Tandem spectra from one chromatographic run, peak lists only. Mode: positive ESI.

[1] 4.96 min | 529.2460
99.9893[0.10]
105.0715[0.09]
431.2755[1.00]
431.3909[0.10]
432.2809[0.62]
449.2892[0.12]
463.2514[0.12]
465.2546[0.12]
466.2770[0.19]
506.2672[0.09]

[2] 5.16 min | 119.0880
75.9348[0.90]
78.9849[0.42]
91.0570[0.98]
96.9948[1.00]
115.0043[0.94]
115.9630[0.48]

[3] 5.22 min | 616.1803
243.9315[0.33]
266.9304[0.29]
391.9788[0.26]
415.9631[0.28]
455.9773[0.26]
475.9921[0.38]
540.0115[1.00]
557.1556[0.33]
557.9955[0.34]
616.1734[0.48]

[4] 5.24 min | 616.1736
302.8965[0.20]
354.9560[0.24]
384.9794[0.19]
415.9785[0.28]
457.9881[0.23]
478.9772[0.19]
540.0038[0.58]
557.1763[0.59]
558.0183[0.37]
616.1774[1.00]

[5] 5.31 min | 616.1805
162.0916[0.33]
269.9342[0.66]
348.8784[0.36]
393.9695[0.77]
443.2139[0.48]
540.0054[1.00]
557.1641[0.74]
558.0104[0.72]
558.1594[0.71]
559.1616[0.47]

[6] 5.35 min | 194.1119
76.9825[0.11]
77.0408[0.11]
86.9883[0.07]
97.9935[0.09]
107.0491[0.50]
124.9907[0.06]
135.0436[1.00]
136.0478[0.06]
136.1117[0.06]
139.0063[0.06]

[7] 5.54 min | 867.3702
397.2499[0.05]
437.1985[0.09]
438.2046[0.04]
453.1661[1.00]
454.1685[0.25]
455.1771[0.14]
456.1766[0.09]
476.8766[0.05]
517.0612[0.04]
852.7780[0.04]

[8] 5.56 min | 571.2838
163.0314[0.08]
184.8895[0.09]
237.1412[0.07]
259.0891[0.10]
294.9125[0.10]
437.1950[1.00]
438.1929[0.17]
439.1987[0.17]
466.2173[0.14]
472.1785[0.11]

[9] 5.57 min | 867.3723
80.9487[0.12]
181.0955[0.09]
227.1695[0.08]
227.9565[0.09]
422.9162[0.10]
437.1947[0.09]
453.1655[1.00]
454.1685[0.21]
455.1591[0.09]
651.7590[0.09]

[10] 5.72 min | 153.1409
84.9610[0.09]
90.9475[0.06]
92.8984[0.12]
111.0946[0.09]
125.1043[0.09]
137.1088[0.12]
153.1387[1.00]

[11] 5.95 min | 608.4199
321.2566[0.06]
339.2718[0.06]
357.2793[1.00]
358.2837[0.29]
359.2878[0.06]
431.2494[0.17]
432.2500[0.06]
449.2566[0.21]
467.2684[0.11]
468.2696[0.05]

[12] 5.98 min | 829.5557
184.0711[0.11]
415.2784[0.08]
435.2480[0.04]
437.1921[0.26]
437.2624[1.00]
438.1961[0.13]
438.2655[0.37]
439.2715[0.04]
455.2874[0.06]
829.5499[0.07]

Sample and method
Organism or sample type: Oribacterium sinus
Instrument: maXis
Medium: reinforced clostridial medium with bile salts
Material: bacterial culture
Strain: Oribacterium sinus F0268
Method: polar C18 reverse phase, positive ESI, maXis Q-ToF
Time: 72 h anaerobic incubation
Extract: methanol
Project: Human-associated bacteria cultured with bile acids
